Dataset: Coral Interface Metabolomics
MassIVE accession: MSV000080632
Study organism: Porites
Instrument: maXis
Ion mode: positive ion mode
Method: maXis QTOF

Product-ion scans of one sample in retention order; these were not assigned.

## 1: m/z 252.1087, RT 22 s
>50%:
136.0609
15-50%:
119.0335
<15%:
75.0245 / 83.0852 / 92.0332 / 94.0396 / 104.1068 / 105.0684 / 110.0678 / 116.0426 / 124.0257 / 137.0463 / 137.0622 / 147.0650 / 165.0310 / 185.9816 / 207.0522 / 211.0732

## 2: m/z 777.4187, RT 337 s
>50%:
437.1952
15-50%:
438.1954 / 439.1931
<15%:
116.8792 / 135.0852 / 136.0689 / 187.1409 / 223.1039 / 263.1210 / 364.2190 / 367.2054 / 404.2444 / 413.2357 / 415.2061 / 416.2177 / 417.2162 / 428.7037 / 660.3306

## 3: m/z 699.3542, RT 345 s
>50%:
699.3547
15-50%:
261.2212 / 537.2982
<15%:
141.0645 / 147.1155 / 191.1431 / 214.1687 / 233.1370 / 285.1369 / 297.1341 / 305.0014 / 356.9171 / 363.2390 / 370.1975 / 424.0569 / 429.2015 / 506.9284 / 538.3118

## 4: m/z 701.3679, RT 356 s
>50%:
701.3710
15-50%:
641.3443
<15%:
91.0347 / 151.1453 / 206.0895 / 249.2063 / 258.2779 / 272.1484 / 274.1689 / 309.0492 / 337.0319 / 337.1030 / 379.2832 / 401.1940 / 562.3276 / 564.3611 / 684.4739 / 699.3918

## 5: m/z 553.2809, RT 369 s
>50%:
553.2798
15-50%:
466.2290
<15%:
95.0207 / 195.0631 / 211.0993 / 237.2222 / 250.2084 / 252.0291 / 261.1451 / 280.1090 / 365.1680 / 371.1702 / 405.1657 / 408.2271 / 421.2401 / 489.2507 / 494.2671 / 509.2923

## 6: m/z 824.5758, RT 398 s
>50%:
504.3407
15-50%:
445.2688 / 505.3453
<15%:
104.1051 / 190.8957 / 331.1526 / 344.0488 / 369.2094 / 370.2166 / 371.2921 / 409.1989 / 433.2540 / 446.2706 / 503.9001 / 506.3530 / 507.3759 / 766.2121 / 793.1255

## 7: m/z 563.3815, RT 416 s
>50%:
141.1009
15-50%:
142.1058 / 180.0404 / 504.3326 / 561.4001
<15%:
81.0681 / 107.0891 / 123.1174 / 167.8828 / 186.0926 / 195.0045 / 206.8090 / 341.1693 / 350.3381 / 372.1086 / 445.2673 / 492.4297 / 497.2540

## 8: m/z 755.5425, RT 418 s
>50%:
371.2560 / 389.2650
15-50%:
372.2590 / 390.2650
<15%:
313.2213 / 331.2236 / 337.1629 / 370.7868 / 373.2625 / 375.2561 / 387.2498 / 389.2131 / 393.2298 / 397.2314 / 403.2838 / 404.2860 / 407.2122 / 411.2510

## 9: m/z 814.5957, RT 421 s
>50%:
466.3301
15-50%:
294.3157 / 312.3224 / 349.2742 / 350.2801 / 459.2883 / 488.3113 / 510.2916
<15%:
306.0687 / 357.2822 / 427.2523 / 445.2639 / 446.2951 / 448.3163 / 467.2470 / 467.3386 / 489.3085 / 511.2950

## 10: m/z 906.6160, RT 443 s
>50%:
532.3735
15-50%:
533.3791
<15%:
70.9002 / 104.1058 / 185.1608 / 284.1183 / 354.3977 / 373.2365 / 433.2947 / 454.7366 / 473.2997 / 474.3024 / 532.4503 / 533.4898 / 534.1052 / 534.3801 / 535.3851 / 606.2927

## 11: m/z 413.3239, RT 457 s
>50%:
413.3223
<15%:
81.0644 / 83.0814 / 95.0868 / 106.0773 / 133.1008 / 142.0459 / 149.0967 / 163.0881 / 171.1047 / 179.1460 / 184.0777 / 195.1127 / 209.1251 / 213.1281 / 299.2725 / 311.1980 / 378.3114

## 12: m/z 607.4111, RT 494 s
>50%:
607.4108
<15%:
81.0699 / 120.0902 / 121.1009 / 157.0998 / 280.2661 / 281.2635 / 290.2470 / 295.1851 / 377.2394 / 463.3144 / 473.5279 / 515.3540 / 540.4772 / 550.2619 / 570.4866 / 588.4990 / 605.4253

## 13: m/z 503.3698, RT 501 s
>50%:
503.3679
15-50%:
92.0618 / 134.0820 / 345.1341 / 485.3590
<15%:
107.0522 / 121.0638 / 127.0861 / 161.1016 / 217.1933 / 219.0046 / 229.1088 / 353.2690 / 395.3256 / 419.3018 / 427.1576 / 446.2695 / 465.3185

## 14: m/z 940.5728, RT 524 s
>50%:
518.4909
15-50%:
262.2551 / 500.4820 / 519.4976
<15%:
72.0785 / 280.2617 / 350.9971 / 433.2677 / 455.2479 / 497.9148 / 501.4824 / 518.4056 / 541.2045 / 542.2403 / 548.6309 / 760.5106 / 761.5756 / 922.6555

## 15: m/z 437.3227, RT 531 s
>50%:
437.3232
15-50%:
50.9187 / 109.0255 / 113.0006 / 123.0757 / 184.2050 / 201.0159 / 206.0411 / 214.2498 / 215.2556 / 223.0982 / 223.1784 / 311.2058 / 316.1771 / 361.2497 / 374.3598 / 399.3360 / 415.0716

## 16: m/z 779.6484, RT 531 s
>50%:
367.3202 / 437.3246
15-50%:
365.3019 / 366.3051 / 368.3221 / 433.2666 / 438.3319
<15%:
141.9065 / 233.1726 / 235.1450 / 260.9301 / 315.9544 / 409.3059 / 432.9871 / 435.3439 / 468.1628 / 519.4946 / 676.4218

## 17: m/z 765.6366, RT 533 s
>50%:
367.3192
15-50%:
365.3037 / 366.3015 / 368.3233
<15%:
83.0906 / 131.0814 / 363.2216 / 369.3243 / 374.7291 / 421.3031 / 421.3927 / 423.3152 / 425.3411 / 437.3276 / 439.3187 / 440.3212 / 490.6553 / 548.6099

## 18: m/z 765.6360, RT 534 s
>50%:
393.2965
15-50%:
256.8288 / 367.3159 / 394.3004 / 395.2994 / 424.3279
<15%:
109.1079 / 184.0696 / 267.0763 / 325.8679 / 362.8306 / 365.2993 / 368.3217 / 374.7420 / 421.3175 / 529.3593 / 552.6033 / 763.4861

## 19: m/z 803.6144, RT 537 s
>50%:
393.2959
15-50%:
394.3021
<15%:
133.0895 / 172.9797 / 177.1060 / 191.1390 / 197.0838 / 339.9430 / 349.2661 / 358.7638 / 390.1611 / 391.2839 / 391.3188 / 392.1386 / 392.2764 / 395.3138 / 397.2944 / 405.2843

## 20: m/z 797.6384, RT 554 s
>50%:
184.0711 / 399.3257
15-50%:
110.0782 / 185.0745 / 196.8606 / 245.0812 / 400.3286 / 795.6086
<15%:
118.0815 / 135.1176 / 152.1097 / 193.7797 / 349.0820 / 360.7621 / 433.2969 / 534.6116 / 590.5458 / 759.4601

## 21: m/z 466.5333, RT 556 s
>50%:
466.5312
<15%:
85.1013 / 93.0678 / 137.0598 / 149.0726 / 152.0042 / 201.1678 / 214.2561 / 225.2258 / 239.1425 / 242.2827 / 257.0078 / 271.3159 / 311.1352 / 313.2918 / 421.1394 / 449.2979 / 464.3419

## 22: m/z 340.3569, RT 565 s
>50%:
340.3562
15-50%:
168.0476
<15%:
88.0776 / 89.0765 / 130.1315 / 148.0838 / 163.0703 / 174.1395 / 182.8929 / 229.1596 / 239.0961 / 239.1207 / 255.1815 / 257.1828 / 281.1440 / 284.3529 / 296.1205 / 297.1648

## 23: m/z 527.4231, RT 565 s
>50%:
80.9445 / 125.0704 / 130.0884 / 138.9028 / 164.0796 / 165.0563 / 175.1141 / 198.8988 / 219.1338 / 263.1271 / 292.1964 / 292.2338 / 328.7261 / 352.2156 / 449.2402 / 453.1865 / 467.3036 / 525.2847

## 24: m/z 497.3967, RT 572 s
>50%:
497.3967
15-50%:
102.0725 / 147.0507 / 179.0959 / 216.0993 / 228.0812 / 441.8089
<15%:
107.9695 / 144.0863 / 167.0471 / 167.8239 / 211.0619 / 239.1428 / 351.1728 / 383.1725 / 465.3240 / 473.0486 / 495.3861

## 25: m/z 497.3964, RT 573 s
>50%:
497.3976
<15%:
80.9500 / 119.0859 / 121.0243 / 121.0987 / 137.0957 / 152.0018 / 161.1293 / 170.1078 / 185.0095 / 189.1586 / 196.0748 / 201.1171 / 205.1060 / 228.1799 / 331.2542 / 352.2310 / 495.3677

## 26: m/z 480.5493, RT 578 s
>50%:
177.0914 / 480.5483
15-50%:
131.0838 / 143.1406 / 144.0863 / 151.0892 / 159.1147 / 184.0701 / 184.8909 / 228.2293 / 242.2798 / 256.2650 / 334.2863 / 338.1122 / 353.2694 / 361.2044 / 378.9507 / 445.3686

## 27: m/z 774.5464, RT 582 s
>50%:
774.5515
15-50%:
372.7333 / 490.6543
<15%:
100.9948 / 169.0492 / 189.0713 / 230.1482 / 291.2599 / 349.2865 / 376.2079 / 376.7286 / 398.1885 / 434.1251 / 447.1856 / 548.6121 / 574.4265 / 612.4873 / 757.1231

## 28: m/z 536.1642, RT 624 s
>50%:
299.0618
15-50%:
124.0898 / 138.9062 / 147.0666 / 149.0435 / 239.0911 / 281.0513 / 282.0496 / 282.2767 / 300.0618 / 326.9663 / 344.9764 / 345.9808 / 359.0304 / 505.1111
<15%:
225.0433 / 281.2935 / 417.0405

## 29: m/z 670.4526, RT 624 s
>50%:
612.4923 / 613.5010
15-50%:
234.0089 / 614.5019
<15%:
141.0668 / 176.0783 / 196.8800 / 313.2671 / 328.7480 / 341.3148 / 365.2764 / 369.3452 / 459.2882 / 459.7186 / 497.3782 / 555.4565 / 572.6786 / 613.5484

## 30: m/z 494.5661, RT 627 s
>50%:
494.5684
<15%:
80.9483 / 123.0425 / 145.9822 / 147.0144 / 168.0350 / 176.0653 / 181.0055 / 198.8627 / 227.2262 / 240.2321 / 270.2726 / 270.3097 / 295.1162 / 309.0985 / 381.7921 / 409.4449 / 455.2801

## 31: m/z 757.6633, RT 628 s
>50%:
434.6874 / 488.6569 / 546.6090
15-50%:
198.8571 / 256.8187 / 277.2599 / 316.7638 / 372.7358 / 374.7377 / 376.7335 / 428.7083 / 430.7026 / 432.6941 / 436.6847 / 485.7010 / 486.6557 / 544.6150 / 548.6059

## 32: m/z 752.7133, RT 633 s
>50%:
428.6975 / 430.6984 / 432.6967 / 488.6523
15-50%:
372.7396 / 374.7322 / 427.7327 / 429.7297 / 432.7453 / 434.6935 / 480.7306 / 482.7268 / 483.6953 / 485.6963 / 486.6640 / 490.6509 / 538.6851 / 539.6473

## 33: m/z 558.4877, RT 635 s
>50%:
558.4863
<15%:
101.0572 / 111.0525 / 129.0525 / 137.1123 / 171.1209 / 185.1324 / 189.1290 / 213.1146 / 217.1088 / 225.0706 / 236.9624 / 241.1145 / 256.8268 / 299.1280 / 415.0881 / 441.3080 / 537.5074

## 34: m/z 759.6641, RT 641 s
>50%:
488.6581 / 490.6541 / 492.6513 / 546.6124 / 548.6126
15-50%:
254.8209 / 256.8163 / 258.8202 / 390.7037 / 428.6899 / 430.7013 / 432.6941 / 434.6880 / 436.6997 / 486.6602 / 544.6140 / 550.6028 / 587.5436

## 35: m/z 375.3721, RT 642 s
>50%:
375.3744
15-50%:
249.2310 / 263.2473
<15%:
82.9421 / 122.0939 / 150.1108 / 163.1239 / 165.1179 / 177.1404 / 177.1695 / 190.0976 / 251.1272 / 264.2576 / 275.2495 / 277.2748 / 289.2643 / 320.1479 / 373.2129

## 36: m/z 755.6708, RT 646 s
>50%:
430.6961 / 432.6920 / 436.6888 / 486.6592 / 488.6576 / 490.6562
15-50%:
254.8274 / 256.8198 / 372.7383 / 374.7376 / 376.7344 / 383.7606 / 428.6995 / 434.6946 / 485.6904 / 489.6931 / 544.6287 / 546.6171

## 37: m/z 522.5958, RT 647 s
>50%:
522.6009
15-50%:
194.1619
<15%:
81.0342 / 140.9052 / 228.2373 / 233.0262 / 254.0466 / 256.8208 / 264.9269 / 276.2334 / 291.2397 / 299.3489 / 312.8351 / 318.9969 / 337.1052 / 340.3649 / 508.1923 / 516.7332

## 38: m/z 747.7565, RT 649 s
>50%:
369.7807 / 370.7423 / 372.7387 / 374.7326 / 428.6988 / 430.6952
15-50%:
256.8219 / 316.7769 / 367.7862 / 376.7209 / 425.7432 / 427.7416 / 429.7375 / 432.6953 / 481.7008 / 482.7445 / 483.6992 / 486.6641

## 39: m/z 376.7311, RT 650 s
>50%:
82.9458 / 196.8698 / 200.8610 / 237.9761 / 258.8151 / 276.1608 / 302.9780 / 362.3538
15-50%:
64.0062 / 111.9992 / 150.0988 / 176.1050 / 179.1384 / 205.0123 / 248.1250 / 249.2334 / 300.1095 / 334.1627

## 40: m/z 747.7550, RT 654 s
>50%:
372.7408 / 374.7335 / 425.7412 / 430.6972
15-50%:
81.0664 / 367.7848 / 369.7814 / 370.7428 / 376.7305 / 423.7486 / 424.7767 / 427.7382 / 428.7031 / 429.7361 / 432.6966 / 478.7518 / 480.7427 / 486.6617

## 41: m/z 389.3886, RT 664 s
>50%:
263.2486 / 389.3897
15-50%:
165.1195 / 264.2569 / 275.2445
<15%:
107.0873 / 124.0812 / 124.0989 / 126.0687 / 132.1031 / 136.0923 / 157.0279 / 209.1257 / 215.8160 / 236.9500 / 245.1313 / 273.0972 / 387.3161

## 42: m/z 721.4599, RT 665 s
>50%:
685.4332
15-50%:
115.0810 / 140.9089 / 157.1249 / 175.1276 / 175.1539 / 199.9997 / 217.0733 / 359.2348 / 387.2532 / 417.3464 / 432.7677 / 433.2847 / 605.4741 / 607.3865 / 663.4697 / 664.5006 / 687.3792

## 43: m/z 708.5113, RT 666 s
>50%:
551.3284 / 607.3929 / 663.4506
15-50%:
314.7823 / 495.2678 / 495.7579 / 496.2761 / 497.2683 / 552.3309 / 553.3291 / 591.4771 / 608.3984 / 609.4105 / 664.4527
<15%:
213.0186 / 308.1241 / 551.4436 / 665.4553

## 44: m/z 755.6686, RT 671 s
>50%:
430.6954 / 432.6942 / 488.6570 / 490.6526
15-50%:
196.8652 / 229.1272 / 239.1431 / 312.7878 / 314.7757 / 316.7801 / 370.7372 / 374.7294 / 376.7325 / 434.6947 / 436.6888 / 486.6600 / 487.6909 / 492.6552

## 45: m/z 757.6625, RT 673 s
>50%:
488.6537 / 490.6526
15-50%:
196.8650 / 254.8232 / 256.8197 / 372.7401 / 374.7382 / 428.6976 / 430.6932 / 432.6922 / 434.6867 / 486.6558 / 544.6132 / 546.6118 / 548.6063
<15%:
164.1076 / 344.9193 / 494.5665

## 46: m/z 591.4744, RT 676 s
>50%:
589.4597 / 591.4703
15-50%:
119.0816 / 254.0623 / 332.2573 / 589.5390
<15%:
80.9465 / 93.0678 / 128.1416 / 176.0600 / 226.1039 / 239.1949 / 269.0093 / 279.1748 / 505.4129 / 570.5215 / 588.4849 / 588.6151

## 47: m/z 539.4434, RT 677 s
>50%:
282.2791 / 539.4440
15-50%:
175.0090 / 179.1408
<15%:
119.0815 / 165.9233 / 175.1432 / 191.1788 / 217.1111 / 245.1028 / 283.2902 / 315.1975 / 328.9895 / 363.2429 / 445.8367 / 465.2289 / 481.2655 / 536.6095

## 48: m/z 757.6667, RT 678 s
>50%:
430.6970 / 432.6959 / 488.6597 / 490.6517
15-50%:
196.8651 / 254.8235 / 256.8209 / 258.8130 / 370.7369 / 372.7375 / 374.7285 / 376.7340 / 428.6941 / 434.6910 / 436.6862 / 486.6605 / 546.6137 / 548.6093

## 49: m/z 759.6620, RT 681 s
>50%:
490.6544
15-50%:
254.8244 / 256.8211 / 258.8170 / 372.7374 / 428.7001 / 430.6968 / 432.6969 / 434.6933 / 436.6834 / 488.6546 / 491.2622 / 544.6226 / 546.6143 / 548.6120 / 550.6172 / 642.5919 / 741.0573

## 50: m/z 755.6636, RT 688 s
>50%:
430.6935 / 432.6913 / 434.6906 / 488.6530
15-50%:
209.0758 / 254.8232 / 256.8177 / 258.8145 / 316.7784 / 372.7395 / 374.7290 / 374.9235 / 376.7325 / 425.7315 / 428.6952 / 485.6934 / 486.6534 / 489.6847

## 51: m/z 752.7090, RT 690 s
>50%:
372.7384 / 428.6999 / 430.6954 / 432.6930 / 434.6876 / 488.6568
15-50%:
198.8607 / 254.8222 / 256.8208 / 258.8165 / 370.7391 / 374.7328 / 376.7327 / 378.7303 / 427.7332 / 483.7015 / 486.6597 / 490.6591

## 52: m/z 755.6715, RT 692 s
>50%:
432.6947 / 434.6880 / 488.6557 / 490.6527
15-50%:
196.8606 / 256.8204 / 312.7807 / 372.7321 / 374.7352 / 428.7063 / 430.6973 / 486.6529 / 487.6915 / 543.6627 / 546.6155 / 548.6191 / 639.5009
<15%:
370.7426

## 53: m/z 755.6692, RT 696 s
>50%:
432.6944 / 434.6927 / 488.6548 / 490.6519
15-50%:
254.8307 / 256.8206 / 312.7829 / 316.7696 / 372.7369 / 374.7334 / 428.6972 / 430.6961 / 436.6823 / 485.7007 / 486.6570 / 487.6883 / 544.6192 / 546.6202

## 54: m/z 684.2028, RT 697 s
>50%:
355.0721 / 359.0290 / 429.0891
15-50%:
221.0838 / 223.0796 / 225.0431 / 239.0961 / 295.1045 / 299.0602 / 341.0197 / 342.0174 / 356.0740 / 360.0268 / 361.0269 / 430.0926 / 431.0878
<15%:
240.0923 / 357.0701

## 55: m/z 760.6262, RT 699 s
>50%:
490.6533 / 548.6109
15-50%:
254.8217 / 256.8209 / 428.6966 / 430.6977 / 432.6909 / 434.6928 / 488.6531 / 488.6592 / 492.6516 / 494.6564 / 546.6186 / 550.6092 / 604.5662
<15%:
196.8675 / 258.8195 / 436.6878

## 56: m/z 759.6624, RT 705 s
>50%:
432.6935 / 490.6508 / 492.6509 / 548.6110
15-50%:
198.8622 / 254.8228 / 256.8196 / 258.8158 / 314.7809 / 370.7422 / 372.7326 / 374.7374 / 428.7042 / 430.6957 / 434.6900 / 486.6637 / 488.6580 / 546.6173

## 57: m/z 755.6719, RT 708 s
>50%:
430.6992 / 432.6930 / 434.6870 / 488.6575 / 490.6546
15-50%:
254.8241 / 256.8211 / 258.8186 / 269.8415 / 372.7395 / 374.7368 / 428.6998 / 436.6890 / 485.6921 / 486.6576 / 487.7009 / 546.6136 / 641.5114

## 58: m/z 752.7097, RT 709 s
>50%:
432.6966 / 434.6922 / 488.6550
15-50%:
254.8262 / 372.7402 / 374.7351 / 376.7322 / 378.7320 / 428.6940 / 430.6970 / 483.6995 / 486.6571 / 490.6527
<15%:
370.7427 / 427.7368 / 436.6954 / 449.2304 / 692.5215

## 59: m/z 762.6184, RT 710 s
>50%:
432.6952 / 488.6548 / 492.6516 / 548.6107 / 550.6055
15-50%:
254.8251 / 256.8201 / 258.8182 / 370.7419 / 372.7367 / 374.7351 / 430.6965 / 436.6881 / 494.6519 / 544.6189 / 546.6088 / 604.5657 / 606.5686

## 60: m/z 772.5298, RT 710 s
>50%:
256.8179 / 430.6956 / 432.6904 / 490.6537
15-50%:
147.0790 / 196.8645 / 233.1760 / 258.8171 / 314.7753 / 372.7417 / 376.7300 / 434.6863 / 488.6590 / 492.6568 / 608.5604 / 610.5569 / 612.5574 / 664.5341

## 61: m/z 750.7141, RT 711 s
>50%:
372.7363 / 374.7347 / 428.6989 / 430.6970 / 432.6953
15-50%:
256.8195 / 370.7339 / 376.7263 / 427.7357 / 429.7385 / 431.7370 / 434.6894 / 480.7313 / 482.7366 / 483.6981 / 488.6547 / 536.7042
<15%:
552.4658

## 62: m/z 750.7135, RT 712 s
>50%:
430.6987 / 432.6916
15-50%:
254.8259 / 372.7393 / 374.7348 / 376.7334 / 425.7447 / 427.7374 / 428.6979 / 434.6887 / 483.6987 / 488.6628
<15%:
256.8178 / 314.7871 / 478.7493 / 480.7533 / 485.6927 / 486.6694

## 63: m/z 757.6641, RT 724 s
>50%:
434.6904 / 488.6576 / 490.6545
15-50%:
138.9056 / 198.8571 / 254.8214 / 256.8194 / 258.8207 / 372.7417 / 374.7260 / 430.6945 / 431.7357 / 432.6928 / 436.6950 / 486.6616 / 487.6884 / 546.6150 / 548.6057

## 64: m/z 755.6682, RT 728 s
>50%:
432.6957 / 488.6559 / 490.6547
15-50%:
196.8649 / 198.8617 / 254.8189 / 256.8206 / 258.8227 / 372.7424 / 374.7385 / 376.7295 / 430.6985 / 434.6897 / 485.7009 / 486.6577 / 546.6147
<15%:
433.7401 / 436.6829

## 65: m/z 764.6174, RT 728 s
>50%:
254.8215 / 256.8224 / 430.6951 / 432.6961 / 434.6916 / 490.6511 / 492.6506 / 546.6169 / 550.6089 / 552.6038 / 606.5765
15-50%:
314.7771 / 370.7417 / 372.7394 / 374.7372 / 428.6964 / 488.6555 / 548.6118

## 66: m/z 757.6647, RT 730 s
>50%:
430.6949 / 488.6571 / 490.6513 / 492.6509
15-50%:
198.8630 / 254.8218 / 256.8204 / 316.7773 / 372.7355 / 374.7313 / 428.7019 / 432.6942 / 434.6889 / 436.6908 / 486.6572 / 541.6636 / 544.6193 / 546.6147

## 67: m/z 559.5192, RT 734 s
>50%:
559.5179
<15%:
82.9459 / 87.9733 / 90.9724 / 133.0967 / 147.0509 / 204.0574 / 234.0858 / 254.8232 / 266.0253 / 301.0267 / 310.2077 / 364.4158 / 385.1836 / 447.1572 / 522.5660 / 529.0340 / 542.7607

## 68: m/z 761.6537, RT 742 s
>50%:
430.6955 / 488.6521 / 490.6503 / 546.6157 / 548.6136
15-50%:
198.8609 / 256.8219 / 370.7355 / 371.7513 / 372.7400 / 374.7364 / 376.7306 / 432.6896 / 434.6892 / 436.6908 / 544.6221 / 545.6467 / 550.6054

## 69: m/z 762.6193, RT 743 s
>50%:
432.6911 / 546.6129 / 548.6108 / 550.6136
15-50%:
101.0663 / 198.8584 / 256.8216 / 258.8195 / 314.7797 / 316.7942 / 370.7471 / 372.7385 / 374.7319 / 428.7029 / 430.7026 / 436.6922 / 490.6517 / 606.5735

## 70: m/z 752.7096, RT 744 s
>50%:
430.6946 / 432.6952
15-50%:
372.7368 / 374.7328 / 376.7325 / 428.7031 / 429.7407 / 434.6902 / 485.7048 / 486.6582 / 488.6528
<15%:
196.8668 / 282.6889 / 319.8127 / 427.7366 / 432.7554 / 541.6593 / 625.5156

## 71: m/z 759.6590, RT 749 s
>50%:
430.6962 / 488.6585 / 490.6537 / 492.6540 / 546.6177 / 548.6080
15-50%:
254.8220 / 258.8173 / 314.7791 / 372.7395 / 428.7093 / 432.6941 / 434.6908 / 436.6794 / 486.6562 / 487.7046 / 544.6121 / 545.6444

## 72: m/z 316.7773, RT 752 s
>50%:
149.0583 / 156.0604 / 165.1181 / 198.8629 / 213.1130 / 231.1356 / 232.1276 / 233.1254 / 256.1192 / 273.0973 / 315.1823
15-50%:
80.8751 / 96.0739 / 173.1106 / 181.8813 / 258.8152 / 279.0822 / 314.3594

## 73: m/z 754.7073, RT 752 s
>50%:
430.6989 / 432.6967 / 488.6555 / 490.6525
15-50%:
254.8272 / 256.8205 / 258.8191 / 372.7343 / 374.7346 / 378.7331 / 428.7033 / 429.7368 / 434.6926 / 483.6957 / 485.7105 / 486.6611 / 487.6878 / 544.6108

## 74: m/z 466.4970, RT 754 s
>50%:
466.4954
15-50%:
89.0595 / 242.2556
<15%:
70.9186 / 80.9481 / 102.0882 / 105.0030 / 137.0583 / 149.0651 / 158.1528 / 232.0666 / 233.0305 / 257.2713 / 291.0794 / 378.1141 / 422.2164 / 422.9601 / 464.2941
